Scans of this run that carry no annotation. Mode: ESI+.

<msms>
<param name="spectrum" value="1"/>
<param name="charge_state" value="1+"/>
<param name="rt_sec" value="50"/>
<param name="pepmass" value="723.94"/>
<m_z>696.9276 687.9236 473.9592 465.9530 464.9594</m_z>
<i>22 6 100 6 53</i>
</msms>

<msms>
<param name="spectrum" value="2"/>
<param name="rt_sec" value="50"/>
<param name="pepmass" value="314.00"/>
<m_z>272.9706 205.0868 150.0269 149.0239 92.0583 91.0551</m_z>
<i>52 4 7 59 13 100</i>
</msms>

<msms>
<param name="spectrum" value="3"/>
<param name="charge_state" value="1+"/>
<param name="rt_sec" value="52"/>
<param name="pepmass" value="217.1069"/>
<m_z>217.1067 199.0967 173.0815 155.0708 129.0551 111.0445 89.0606</m_z>
<i>100 6 49 31 7 18 7</i>
</msms>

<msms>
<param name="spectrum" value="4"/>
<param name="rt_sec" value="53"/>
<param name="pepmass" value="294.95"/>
<m_z>294.9529 269.0359 250.9876 245.1918 240.0818 218.1285 203.0925 184.0199 157.0504 105.8477 59.0502</m_z>
<i>100 6 7 6 20 4 10 31 30 4 8</i>
</msms>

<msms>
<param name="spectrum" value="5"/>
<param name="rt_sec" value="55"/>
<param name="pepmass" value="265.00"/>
<m_z>256.0039 241.9882 223.9776</m_z>
<i>35 100 58</i>
</msms>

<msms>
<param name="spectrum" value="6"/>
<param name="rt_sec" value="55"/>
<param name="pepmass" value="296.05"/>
<m_z>269.0363 256.0035 250.9899 240.0822 214.1095 184.0198 94.0797 88.0766 59.0502</m_z>
<i>10 6 10 61 4 100 4 20 4</i>
</msms>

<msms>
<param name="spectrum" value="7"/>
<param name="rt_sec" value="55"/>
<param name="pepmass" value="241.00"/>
<m_z>232.0038 223.9774 213.9932 209.0611</m_z>
<i>67 54 100 8</i>
</msms>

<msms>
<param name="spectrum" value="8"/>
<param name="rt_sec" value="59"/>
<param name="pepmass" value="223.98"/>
<m_z>223.9771 178.0587 177.0547 161.9420 150.0275 149.0239 59.0504 53.9302</m_z>
<i>10 8 60 7 8 100 9 6</i>
</msms>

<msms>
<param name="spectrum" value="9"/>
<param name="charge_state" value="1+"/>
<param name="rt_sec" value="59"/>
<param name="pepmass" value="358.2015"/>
<m_z>358.2021 192.1108 191.1072 161.0964</m_z>
<i>43 7 100 11</i>
</msms>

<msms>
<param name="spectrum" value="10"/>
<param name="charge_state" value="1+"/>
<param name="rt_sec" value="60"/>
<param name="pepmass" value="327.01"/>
<m_z>251.0009 174.9928 98.9850</m_z>
<i>23 56 100</i>
</msms>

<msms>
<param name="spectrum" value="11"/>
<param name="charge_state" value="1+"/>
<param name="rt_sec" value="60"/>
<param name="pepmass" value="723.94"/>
<m_z>696.9269 687.9252 473.9591 465.9529 464.9587 446.9499</m_z>
<i>16 5 100 7 57 5</i>
</msms>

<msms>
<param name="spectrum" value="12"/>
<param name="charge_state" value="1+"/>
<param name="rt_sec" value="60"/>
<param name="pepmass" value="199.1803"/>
<m_z>199.1811 182.1549 111.1175 100.0764 74.0974 69.0709</m_z>
<i>88 5 9 32 100 10</i>
</msms>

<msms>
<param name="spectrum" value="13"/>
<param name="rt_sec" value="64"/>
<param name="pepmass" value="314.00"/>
<m_z>272.9704 150.0271 149.0238 92.0584 91.0551</m_z>
<i>46 8 53 11 100</i>
</msms>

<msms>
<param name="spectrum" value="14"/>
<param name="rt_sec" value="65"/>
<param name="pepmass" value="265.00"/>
<m_z>256.0038 241.9881 223.9774</m_z>
<i>35 100 56</i>
</msms>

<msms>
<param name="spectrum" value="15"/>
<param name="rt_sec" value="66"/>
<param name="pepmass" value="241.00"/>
<m_z>232.0038 223.9774 213.9931 209.0598</m_z>
<i>59 54 100 8</i>
</msms>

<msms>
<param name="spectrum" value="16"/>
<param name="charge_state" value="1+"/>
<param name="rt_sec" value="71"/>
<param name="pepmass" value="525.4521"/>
<m_z>508.4458 507.4427 272.2307 271.2274 253.2168 235.2061 217.1957 133.1016 113.0967 111.1174 109.1019 97.1019 95.0863 85.1020 83.0864 81.0708 69.0709 57.0710</m_z>
<i>10 60 9 100 32 28 27 7 11 12 8 17 11 7 13 10 13 7</i>
</msms>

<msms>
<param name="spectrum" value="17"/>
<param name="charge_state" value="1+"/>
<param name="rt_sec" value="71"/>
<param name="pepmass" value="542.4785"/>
<m_z>525.4503 524.4408 508.4457 507.4425 272.2310 271.2273 253.2170 251.2007 235.2062 217.1956 113.0966 111.1175 109.1018 97.1019 95.0864 83.0864 81.0709 69.0709</m_z>
<i>7 10 15 88 8 100 31 5 23 18 8 9 7 12 8 9 6 8</i>
</msms>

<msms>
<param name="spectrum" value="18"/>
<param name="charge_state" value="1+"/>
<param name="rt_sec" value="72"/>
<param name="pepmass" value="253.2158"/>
<m_z>253.2163 235.2062 217.1956 161.1330 147.1172 133.1016 123.1172 113.0967 111.1177 109.1019 98.9849 97.1019 95.0863 85.1021 83.0864 81.0708 69.0709 57.0710</m_z>
<i>39 81 100 25 28 25 24 36 33 38 38 57 55 26 51 48 62 45</i>
</msms>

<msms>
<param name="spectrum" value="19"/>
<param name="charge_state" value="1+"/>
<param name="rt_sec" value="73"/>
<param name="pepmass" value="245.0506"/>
<m_z>245.0516 232.0366 231.0357 217.0199 215.0405 213.1129 202.0254 201.0250</m_z>
<i>30 10 100 8 16 5 4 45</i>
</msms>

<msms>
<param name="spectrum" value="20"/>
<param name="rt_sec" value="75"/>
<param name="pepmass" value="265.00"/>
<m_z>256.0039 241.9882 223.9776</m_z>
<i>34 100 52</i>
</msms>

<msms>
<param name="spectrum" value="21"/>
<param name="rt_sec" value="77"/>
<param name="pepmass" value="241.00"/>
<m_z>232.0039 223.9777 213.9932 209.0613</m_z>
<i>71 49 100 14</i>
</msms>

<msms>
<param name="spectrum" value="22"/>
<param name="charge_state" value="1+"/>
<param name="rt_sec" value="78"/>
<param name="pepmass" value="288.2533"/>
<m_z>288.2550 271.2272 253.2166 235.2064 217.1958 173.1178 161.1331 155.1069 139.1122 121.1018 111.1175 109.1020 97.1020 95.0863 83.0865 81.0708 69.0709 57.0710</m_z>
<i>31 52 27 96 100 53 27 23 35 33 45 39 66 35 47 31 47 26</i>
</msms>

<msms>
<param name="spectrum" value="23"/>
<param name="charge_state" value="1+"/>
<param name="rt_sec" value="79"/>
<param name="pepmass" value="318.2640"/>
<m_z>301.2385 283.2269 269.2118 252.2051 251.2013 203.1284 189.1131 187.1335 173.1178 159.1022 155.1071 141.0913 129.1279 115.1124 113.0968 97.1019 95.0863 83.0865</m_z>
<i>16 21 56 11 100 10 18 22 62 17 18 24 21 27 16 22 20 24</i>
</msms>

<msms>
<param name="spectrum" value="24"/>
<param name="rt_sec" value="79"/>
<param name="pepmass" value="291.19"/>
<m_z>291.1937 273.2209 260.1274 250.9887 241.9883 223.9779 151.0972 89.0606 57.0346</m_z>
<i>100 1 1 14 2 2 1 2 1</i>
</msms>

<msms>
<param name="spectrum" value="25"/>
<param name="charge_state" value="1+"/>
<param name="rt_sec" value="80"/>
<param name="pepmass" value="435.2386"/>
<m_z>435.2394 417.2287 399.2185 243.1232 225.1128 211.1332 208.1056 207.1023 193.1228 189.0917 179.1072 163.1123 161.0965 151.1122 151.0760 147.0809 133.1017 119.0861</m_z>
<i>29 18 6 8 47 7 7 100 12 9 10 5 7 61 27 12 8 5</i>
</msms>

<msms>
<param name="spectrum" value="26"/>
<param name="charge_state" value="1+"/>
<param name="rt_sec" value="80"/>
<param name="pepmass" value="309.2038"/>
<m_z>309.2044 175.1336 117.0917 59.0503 57.0346</m_z>
<i>100 1 5 11 1</i>
</msms>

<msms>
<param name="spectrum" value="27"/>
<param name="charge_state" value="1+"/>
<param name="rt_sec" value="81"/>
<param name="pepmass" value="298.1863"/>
<m_z>282.1630 281.1604 263.1280 249.1339 247.1700 187.0017 175.0974 161.0814 133.0864 131.0708 130.9390 117.0552 99.0449 89.0606 87.0450 73.0295</m_z>
<i>6 88 5 39 8 22 8 23 18 22 9 17 100 22 25 8</i>
</msms>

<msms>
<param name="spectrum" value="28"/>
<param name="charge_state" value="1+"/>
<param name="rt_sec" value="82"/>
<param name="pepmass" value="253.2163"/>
<m_z>253.2175 235.2064 217.1958 193.1957 161.1330 147.1173 135.1173 133.1017 127.1123 121.1018 111.1176 109.1019 97.1020 95.0864 83.0865 81.0708 69.0709 57.0710</m_z>
<i>22 81 100 21 24 25 22 27 23 21 33 37 60 43 50 36 56 34</i>
</msms>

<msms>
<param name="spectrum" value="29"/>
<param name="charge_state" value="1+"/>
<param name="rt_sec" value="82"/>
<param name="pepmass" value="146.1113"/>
<m_z>146.1119 132.0963 123.9650 121.9668 105.9546 104.1015 86.0912 85.0850 64.9283</m_z>
<i>100 45 63 22 4 6 92 6 5</i>
</msms>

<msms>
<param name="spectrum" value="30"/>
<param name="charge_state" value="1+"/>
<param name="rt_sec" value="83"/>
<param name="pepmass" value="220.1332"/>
<m_z>220.1336 203.1263 202.1234 136.0845 135.0810 69.0709 69.0346</m_z>
<i>37 7 88 4 21 100 14</i>
</msms>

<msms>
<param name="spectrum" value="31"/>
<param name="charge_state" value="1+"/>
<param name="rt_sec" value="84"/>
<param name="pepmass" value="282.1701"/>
<m_z>265.1444 248.1371 247.1337 230.1265 229.1232 219.1388 205.1230 201.1281 187.1124 173.1334 163.0759 149.0966 135.0812</m_z>
<i>5 11 100 4 40 9 11 21 17 4 5 4 4</i>
</msms>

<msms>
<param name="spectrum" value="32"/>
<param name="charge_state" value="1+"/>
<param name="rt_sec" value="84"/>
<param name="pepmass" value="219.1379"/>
<m_z>219.1388 202.1231 201.1281 191.1437 173.1332 163.0760 136.0843 135.0810 107.0862 83.0501 69.0709</m_z>
<i>97 8 6 5 10 6 6 100 8 6 10</i>
</msms>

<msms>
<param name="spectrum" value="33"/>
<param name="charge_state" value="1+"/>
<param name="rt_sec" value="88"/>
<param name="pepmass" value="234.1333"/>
<m_z>234.1341 217.1073 216.1237 202.1080 198.1131 184.0974 130.0505 128.0712 104.0714</m_z>
<i>94 6 45 14 5 8 6 7 100</i>
</msms>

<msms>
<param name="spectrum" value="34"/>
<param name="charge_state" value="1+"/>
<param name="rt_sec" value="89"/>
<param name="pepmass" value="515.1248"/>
<m_z>265.1443 250.9886 248.1373 247.1336 241.9883 229.1230 223.9773 219.1387 205.1231 201.1279 187.1123 173.1329 163.0760</m_z>
<i>8 100 6 77 6 31 6 6 8 17 16 5 4</i>
</msms>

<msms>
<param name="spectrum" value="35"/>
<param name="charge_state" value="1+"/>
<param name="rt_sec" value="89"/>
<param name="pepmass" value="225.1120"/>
<m_z>225.1126 207.1023 189.0914 179.1073 166.0951 165.0916 161.0968 151.0759 147.0811 123.0446 119.0863</m_z>
<i>12 46 5 14 6 100 9 12 6 14 8</i>
</msms>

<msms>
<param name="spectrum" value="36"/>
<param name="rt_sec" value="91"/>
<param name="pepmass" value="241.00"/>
<m_z>232.0040 223.9781 223.0973 213.9934 209.0603 205.0868 181.0865 163.0759 90.0641 89.0607</m_z>
<i>56 49 59 100 16 7 66 16 8 19</i>
</msms>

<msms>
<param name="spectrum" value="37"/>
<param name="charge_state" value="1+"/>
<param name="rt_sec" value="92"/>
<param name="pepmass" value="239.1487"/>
<m_z>239.1496 177.1127 151.0970 133.0865 89.0606</m_z>
<i>16 7 5 60 100</i>
</msms>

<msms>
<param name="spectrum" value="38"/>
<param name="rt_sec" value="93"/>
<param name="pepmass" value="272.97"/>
<m_z>272.9706 256.1629 255.1605 241.1093 237.1129 223.0972 218.1987 195.1388 181.0865 163.0754 129.0551</m_z>
<i>73 5 31 5 10 100 9 20 53 4 5</i>
</msms>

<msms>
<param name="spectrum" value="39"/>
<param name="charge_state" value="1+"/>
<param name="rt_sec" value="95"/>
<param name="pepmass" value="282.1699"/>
<m_z>265.1442 248.1374 247.1337 230.1267 229.1230 219.1385 205.1233 201.1280 191.0715 187.1122 163.0756 149.0969</m_z>
<i>5 10 100 4 44 7 10 22 4 17 4 4</i>
</msms>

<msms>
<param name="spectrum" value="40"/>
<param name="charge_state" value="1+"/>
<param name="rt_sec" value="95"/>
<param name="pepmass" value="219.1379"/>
<m_z>219.1388 201.1282 192.1327 191.1438 173.1332 163.0760 136.0842 135.0810 107.0862 83.0501</m_z>
<i>100 6 10 6 10 6 8 96 8 6</i>
</msms>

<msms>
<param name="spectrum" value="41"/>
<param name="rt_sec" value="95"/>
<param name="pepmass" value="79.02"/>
<m_z>79.0222 63.9988 62.9910 62.0196 61.0117</m_z>
<i>100 63 3 5 21</i>
</msms>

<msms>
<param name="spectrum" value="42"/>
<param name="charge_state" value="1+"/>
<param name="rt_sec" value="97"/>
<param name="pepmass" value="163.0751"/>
<m_z>163.0759 145.1016 136.0852 135.0810 121.1021 121.0657 119.0862 117.0708 107.0864 105.0706 105.0345 93.0708 91.0552 89.0605 79.0552</m_z>
<i>67 13 7 100 7 14 14 7 53 5 14 10 9 5 7</i>
</msms>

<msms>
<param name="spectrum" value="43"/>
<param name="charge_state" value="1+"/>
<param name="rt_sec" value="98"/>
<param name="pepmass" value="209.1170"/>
<m_z>209.1178 191.1074 163.1123 163.0762 153.0552 152.0475 149.0966 145.1017 135.0810 131.0861 121.1022 121.0654 119.0865 107.0863 105.0706 93.0707 79.0552 71.0502</m_z>
<i>100 47 25 10 12 7 69 25 11 77 13 27 9 17 6 11 10 14</i>
</msms>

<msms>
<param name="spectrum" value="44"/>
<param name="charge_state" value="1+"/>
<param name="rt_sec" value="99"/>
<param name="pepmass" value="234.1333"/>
<m_z>234.1341 217.1310 217.1076 216.1238 202.1080 198.1130 184.0974 173.0816 133.0865 130.0504 128.0712 104.0714 100.0764 89.0606 87.0448 84.0454 73.0293 72.0453</m_z>
<i>100 26 19 30 16 5 10 6 7 5 36 94 6 15 5 57 5 5</i>
</msms>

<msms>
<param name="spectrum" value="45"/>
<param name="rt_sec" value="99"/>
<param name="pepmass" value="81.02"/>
<m_z>81.0180 65.9946 65.0022 64.9982 64.0154 63.9988 63.0076 62.0151</m_z>
<i>100 61 6 5 5 7 20 4</i>
</msms>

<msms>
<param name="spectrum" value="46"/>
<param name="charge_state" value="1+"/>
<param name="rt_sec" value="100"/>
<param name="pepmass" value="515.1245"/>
<m_z>265.1438 250.9884 248.1365 247.1334 241.9889 229.1229 223.9773 219.1392 205.1227 201.1279 191.0710 187.1124</m_z>
<i>7 100 6 78 6 30 7 6 7 17 4 13</i>
</msms>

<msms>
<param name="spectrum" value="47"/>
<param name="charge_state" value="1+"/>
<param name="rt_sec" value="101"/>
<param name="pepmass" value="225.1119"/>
<m_z>225.1124 207.1022 189.0919 179.1069 166.0949 165.0916 161.0968 151.0765 147.0811 133.1015 123.0445 119.0861 105.0708 99.0447</m_z>
<i>17 52 11 30 7 100 13 7 8 6 15 17 5 8</i>
</msms>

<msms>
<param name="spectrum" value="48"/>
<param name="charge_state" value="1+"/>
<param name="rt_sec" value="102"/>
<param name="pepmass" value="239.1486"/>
<m_z>239.1495 207.1021 195.1230 189.0919 177.1123 163.0757 151.0967 143.0708 133.0864 119.0864 89.0606</m_z>
<i>19 6 8 4 6 5 6 5 57 4 100</i>
</msms>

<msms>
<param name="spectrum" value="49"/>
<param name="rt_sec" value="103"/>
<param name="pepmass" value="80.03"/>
<m_z>65.9944 63.9987 62.0195 61.0116</m_z>
<i>5 100 7 30</i>
</msms>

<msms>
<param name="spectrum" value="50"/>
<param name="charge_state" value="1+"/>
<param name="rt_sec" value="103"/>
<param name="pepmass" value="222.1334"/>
<m_z>222.1326 205.0862 204.1237 194.1393 193.1365 177.0556 149.0238 116.0713 88.0765 72.0454</m_z>
<i>17 5 9 27 6 5 10 69 4 100</i>
</msms>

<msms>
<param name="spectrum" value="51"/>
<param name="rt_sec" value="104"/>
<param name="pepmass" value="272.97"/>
<m_z>272.9703 258.0445 223.0970 212.8936 206.0607 203.0333 199.1851 195.1015 181.0863 173.9479 112.0489 66.9333 58.9108</m_z>
<i>100 2 19 2 2 9 2 2 7 2 2 2 2</i>
</msms>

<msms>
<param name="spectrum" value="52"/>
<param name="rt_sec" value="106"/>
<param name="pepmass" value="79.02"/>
<m_z>79.0222 63.9988 62.0196 61.0117</m_z>
<i>100 64 5 20</i>
</msms>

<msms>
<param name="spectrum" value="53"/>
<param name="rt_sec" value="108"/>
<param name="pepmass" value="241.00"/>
<m_z>232.0039 223.9777 223.0973 213.9931 209.0609 195.1236 181.0865 89.0605</m_z>
<i>74 62 5 100 11 14 4 14</i>
</msms>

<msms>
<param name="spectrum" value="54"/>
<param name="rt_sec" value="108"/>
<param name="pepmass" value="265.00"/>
<m_z>256.0038 247.1336 241.9882 229.1230 223.9774 219.1388 205.1231 201.1281 191.0706 187.1123 173.1331 163.0759 149.0966 135.0806 83.0501</m_z>
<i>35 42 100 33 51 6 10 26 5 20 6 12 4 5 4</i>
</msms>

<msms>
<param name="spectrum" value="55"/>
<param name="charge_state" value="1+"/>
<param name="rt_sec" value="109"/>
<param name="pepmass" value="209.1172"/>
<m_z>209.1178 191.1073 167.1072 163.1122 153.0552 152.0472 149.0967 145.1016 131.0861 121.1017 121.0654 107.0864 107.0498 105.0706 93.0706 79.0553 71.0502 69.0710</m_z>
<i>100 43 5 27 10 6 64 23 75 14 23 16 4 7 9 9 16 6</i>
</msms>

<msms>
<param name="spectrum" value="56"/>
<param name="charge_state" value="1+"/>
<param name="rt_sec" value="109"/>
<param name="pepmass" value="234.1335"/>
<m_z>234.1337 217.1309 217.1074 216.1228 206.1389 202.1073 173.0810 144.9933 133.0863 128.0712 104.0713 101.0606 100.0763 89.0606 88.0223 87.0447 84.0453 54.0349</m_z>
<i>100 33 38 17 9 4 9 7 7 26 26 4 7 21 4 10 74 4</i>
</msms>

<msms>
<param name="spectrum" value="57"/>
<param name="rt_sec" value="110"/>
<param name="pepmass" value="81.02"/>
<m_z>81.0180 65.9946 65.0022 64.9982 64.0153 63.9988 63.0075 62.0151</m_z>
<i>100 63 6 6 6 7 21 4</i>
</msms>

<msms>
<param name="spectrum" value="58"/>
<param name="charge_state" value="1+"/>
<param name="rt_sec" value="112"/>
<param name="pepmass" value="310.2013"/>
<m_z>250.9889 247.1337 229.1225 222.1437 201.1281 186.1604 169.2139 160.8496 113.9141 109.8783 101.8773 101.0608 70.0897 60.0568 60.0535 59.0616 59.0503 50.9005</m_z>
<i>47 100 20 42 15 10 12 11 9 10 10 52 9 17 10 10 26 9</i>
</msms>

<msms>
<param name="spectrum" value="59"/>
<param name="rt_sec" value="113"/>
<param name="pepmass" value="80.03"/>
<m_z>65.9945 63.9987 62.0195 61.0117</m_z>
<i>4 100 7 30</i>
</msms>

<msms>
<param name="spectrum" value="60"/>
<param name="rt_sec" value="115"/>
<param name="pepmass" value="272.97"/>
<m_z>272.9705 255.1599 223.0970 196.1422 195.1381 181.0865 163.0761</m_z>
<i>100 19 41 2 9 31 2</i>
</msms>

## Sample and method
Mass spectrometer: Q Exactive
Preparation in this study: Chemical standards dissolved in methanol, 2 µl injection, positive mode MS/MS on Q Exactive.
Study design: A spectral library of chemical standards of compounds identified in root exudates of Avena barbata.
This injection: extract: methanol; method: positive mode MS/MS, Q Exactive, 2 µl injection; run type: standard; material: chemical standards of root exudate compounds
Data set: Library of exudate compounds
MassIVE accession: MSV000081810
